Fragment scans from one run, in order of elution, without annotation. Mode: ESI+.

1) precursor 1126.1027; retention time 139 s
- Top: 188.070,205.094
- Mid: 922.010,206.106,189.074,207.071,130.068,851.690,423.202,323.132
- Low: 588.151,176.113

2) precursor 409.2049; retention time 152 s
- Top: 136.074
- High: 297.114,147.113
- Mid: 245.110,129.104,120.078,130.086,388.243,315.122,244.085,249.158,147.079,233.164,110.070,159.075,200.106,268.094,126.057,150.089,181.090,185.100,288.084,185.053,187.071,138.054,260.192,233.100,186.094

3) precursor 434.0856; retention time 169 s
- Top: 230.042,208.060
- High: 162.054,282.028
- Mid: 300.033,209.062,163.040,264.019,163.060,297.075
- Low: 116.074,266.055,283.032,200.134,147.108,246.019,302.126,371.216,183.150,215.134,226.104,277.186,110.069,150.054,256.042,165.053,167.080,214.159

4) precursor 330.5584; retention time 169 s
- Top: 162.055
- High: 282.029,208.060
- Mid: 300.036,254.034,246.004,256.049,238.036,283.027,209.067,264.020,123.058,116.069,164.069,202.021,84.084,144.045,158.082,163.065,185.162,175.121
- Low: 165.104,84.048,185.127,170.089,133.031,253.112,202.078

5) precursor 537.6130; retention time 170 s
- Top: 208.060
- High: 471.071
- Mid: 162.052,453.060,209.063,472.069,440.252,215.136,187.143,163.058,186.057,455.055,331.215,156.080,331.093,334.143
- Low: 329.108,495.298,286.135,535.258,129.103,294.219,243.132,472.018,116.071,200.137,184.063,292.195

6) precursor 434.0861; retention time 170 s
- Top: 230.041
- High: 208.061,162.055,282.028
- Mid: 264.017
- Low: 190.049,163.057,246.003,300.036,209.061,173.127,86.098,286.012,163.036,129.100,297.078,283.036,231.044,199.099,187.150,241.081,407.268,201.123,212.070,267.138,238.042,136.070,229.151

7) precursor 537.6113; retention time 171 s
- Top: 208.058
- High: 453.053,162.054
- Mid: 209.064,471.071,454.058,190.047,173.130,201.124,441.249,440.253,472.068,282.031,330.208
- Low: 294.213,175.113,195.077,156.079,320.189,201.081,294.144,286.104,457.055,116.070,297.097,229.121,202.125,329.086

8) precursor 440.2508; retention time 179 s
- Top: 352.152
- High: 369.186,246.109,440.251,423.230,204.101,147.042
- Mid: 353.163,253.085,163.039,205.127,206.117,370.187,107.051,110.071,351.163,136.076,138.063,84.079,137.079,173.128,199.107,221.099,424.232,100.078,324.152,176.039,119.051

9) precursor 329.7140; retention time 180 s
- Top: 132.044
- High: 244.106,120.081
- Mid: 137.048,185.163,201.119,245.109,147.115,259.137,229.152,198.079,86.098,313.086,216.105,129.102,173.129,285.121,133.052,246.115,182.091,95.057,215.134,84.083,158.092
- Low: 259.104,196.106,271.094,105.061

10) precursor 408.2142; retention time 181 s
- Top: 120.082
- High: 295.058,187.037,86.098
- Mid: 136.076,130.091,201.125,110.072,145.069,200.137,100.074,148.061,219.082,242.044,164.105,223.083,165.057,269.076,167.020,184.111,323.207,267.080,268.073,277.115,293.169,197.122,103.052,172.071

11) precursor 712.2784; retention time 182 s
- Top: 348.128
- High: 330.118
- Mid: 349.130
- Low: 331.123,252.101,370.108,330.067,365.155,227.105,350.152,213.119,343.106,363.110,297.107,377.193,299.168,135.094,226.079,287.105,348.031,441.097,213.164,274.154,311.218,616.231,310.140,138.092,187.122

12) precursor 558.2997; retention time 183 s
- Top: 439.184
- High: 422.159,215.138
- Mid: 243.135,133.057,440.181,244.122,129.099,348.135,200.103,299.173,195.106,393.184,229.153,171.115,201.052,298.103,228.179,166.053,213.121,423.170,201.116,208.054,531.306,277.181,397.201,172.060,213.154

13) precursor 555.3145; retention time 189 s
- Top: 555.316,537.300,100.077
- High: 155.118,538.309,171.147,438.236,230.108
- Mid: 439.226,271.212,157.103,146.061,539.305,267.105,244.112,349.160,147.115,180.117,192.066,538.241,187.079,187.101,421.161,217.134,362.178,479.286,301.159,327.195

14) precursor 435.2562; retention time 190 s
- Top: 185.164
- High: 227.102,86.098,215.135,120.079,204.130,318.180,159.078
- Mid: 301.147,201.125,199.107,136.076,186.111,213.083,431.260,103.054,330.145,225.064,396.225,283.136,162.058,180.059,355.230,183.114,228.101,323.126,147.112,146.060

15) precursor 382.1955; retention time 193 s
- Top: 146.060
- High: 192.065,174.054,382.197
- Mid: 336.192,120.083,229.151,175.058,136.076,187.113,175.119,147.066
- Low: 235.104,193.069,156.077,162.054,337.192,129.099,215.145,196.063,116.069,86.100,129.071,166.082,185.125,166.063,151.040,213.126

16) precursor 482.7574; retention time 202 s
- Top: 187.144,215.136
- High: 253.137,136.075,425.213
- Mid: 188.149,251.118,250.118,120.084,129.104,227.104,426.216,321.151,143.120,223.108,187.109,86.100,233.160,103.057,124.083,249.125,197.135,216.135,110.072,217.139,237.127,158.097,214.157

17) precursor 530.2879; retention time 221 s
- Top: 263.137
- High: 169.098,253.153,243.167,530.286,264.146
- Mid: 460.251,199.183,120.079,225.158,271.169,201.122,268.158,335.240,273.145,143.121,229.152,141.109,245.146,515.239,197.133,185.087,199.074,244.089,147.114,420.214,479.256,137.056

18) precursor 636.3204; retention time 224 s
- Top: 263.137
- High: 346.197,323.157,377.189,374.190
- Mid: 621.305,341.163,488.235,215.141,521.261,524.250,136.072,471.233,213.122,116.070,243.148,440.223,331.182,426.194,295.160,634.277,585.287,332.186,489.263,451.217,120.085,187.143,349.203

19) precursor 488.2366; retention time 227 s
- Top: 166.050
- High: 138.056,122.060
- Mid: 108.045,120.082,295.162,126.053,167.053,170.117,86.098,139.061,110.073,148.040
- Low: 488.235,129.103,210.070,120.045,217.135,109.046,277.157,187.114,187.138,245.125,112.041,104.052,199.172,84.079,341.173

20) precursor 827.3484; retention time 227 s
- Top: 575.201
- High: 576.207,411.154,295.057
- Mid: 547.201,253.153,394.126,827.353,577.205,465.168,236.125,116.070,548.206,383.157
- Low: 86.098,395.134,412.164,549.206,253.124,225.119,302.116,575.117,301.119,165.053,400.164,578.216,381.223,130.088

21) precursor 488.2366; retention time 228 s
- Top: 166.050
- High: 138.056,122.062
- Mid: 120.081,108.047,295.164,126.054,217.131,148.039,488.242,167.052,170.116,152.071
- Low: 86.099,197.128,277.158,120.040,245.121,277.131,98.061,124.042,177.057,133.061,166.084,219.061,263.104,279.136,139.058

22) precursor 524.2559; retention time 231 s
- Top: 331.183,218.100
- High: 219.105
- Mid: 245.113,313.186,332.188,277.182,180.100,228.129,522.327,314.169,215.136,189.167,244.134,220.111,297.151,105.069,265.155,487.270,212.128,359.178,295.151,424.244,341.100,277.115,358.163,323.083,119.092

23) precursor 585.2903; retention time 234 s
- Top: 166.049
- Mid: 295.164,138.055,120.082,251.139,585.290,126.055,122.059,167.053
- Low: 116.071,108.044,296.168,541.265,181.097,170.116,263.137,136.077,323.154,139.056,277.153,279.137,293.147,182.098,188.123,86.098,110.099,201.122,137.062

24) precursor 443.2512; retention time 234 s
- Top: 206.116
- High: 278.174
- Mid: 107.051,295.199,207.119,130.122
- Low: 279.174,149.061,277.194,250.140,100.073,137.061,276.110,258.128,102.095,206.173,267.174,201.120,328.152,253.158,131.050,212.086,298.232,93.073,116.108,124.072,208.122,223.106

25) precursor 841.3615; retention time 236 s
- Top: 589.219
- High: 425.167,590.224
- Mid: 587.209,561.218,309.075,253.155,301.116,263.135,310.072,467.218,465.170,420.253,582.212,245.121,523.285,229.153,838.146,279.133,295.095,405.139,412.103,236.125,237.134,390.213,424.157,267.162
- Low: 343.200

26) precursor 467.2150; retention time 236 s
- Top: 467.214
- Mid: 465.236,110.074,156.078,86.097,199.109,228.131,364.079,143.118,206.119,142.125,231.125,130.062,166.056,101.073,196.141,149.068,130.083,231.091,404.298,148.112,301.106,330.154,206.096,287.139,386.111,143.087,118.042

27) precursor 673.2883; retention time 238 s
- Top: 344.171,673.291
- High: 548.209,343.160
- Mid: 469.251,263.135,136.075,303.159,157.133,120.080,553.287,309.133,285.154,298.152,549.215,470.265,215.138,130.086,287.110,180.105,345.166,214.154,129.106,264.152,325.168,167.107,276.132,382.109

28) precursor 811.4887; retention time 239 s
- Top: 454.300
- High: 567.386,355.231,341.213,455.305,426.310,245.115,358.196
- Mid: 811.501,568.389,539.387,296.197,205.083,356.244,413.166,242.142,298.135,397.261,270.171,456.309,342.210,156.072,157.132,217.124,251.141,271.188,468.308,463.291

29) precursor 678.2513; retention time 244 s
- Top: 295.095
- High: 313.104,348.141
- Mid: 296.095,333.175,314.111,285.108,267.103
- Low: 263.140,297.101,334.182,349.138,422.158,261.120,331.114,120.080,439.176,158.100,253.083,367.217,332.120,196.094,369.215,350.153,306.151,180.085,353.090,349.170

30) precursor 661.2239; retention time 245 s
- Top: 295.094
- High: 267.100
- Mid: 296.096,333.178,313.102,168.139,136.076,196.134
- Low: 268.108,116.066,297.107,228.137,286.127,129.102,173.125,237.133,249.090,324.238,229.121,206.121,460.197,334.174,397.244,409.107,350.130,227.098,299.094,351.102

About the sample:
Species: Mus musculus
Instrument: maXis 4G
Run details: extract: methanol-water (7:3); material: feces; treatment: glycocholic acid gavage
Title: Bile acids gavage experiment
Keywords: bile acids, mice
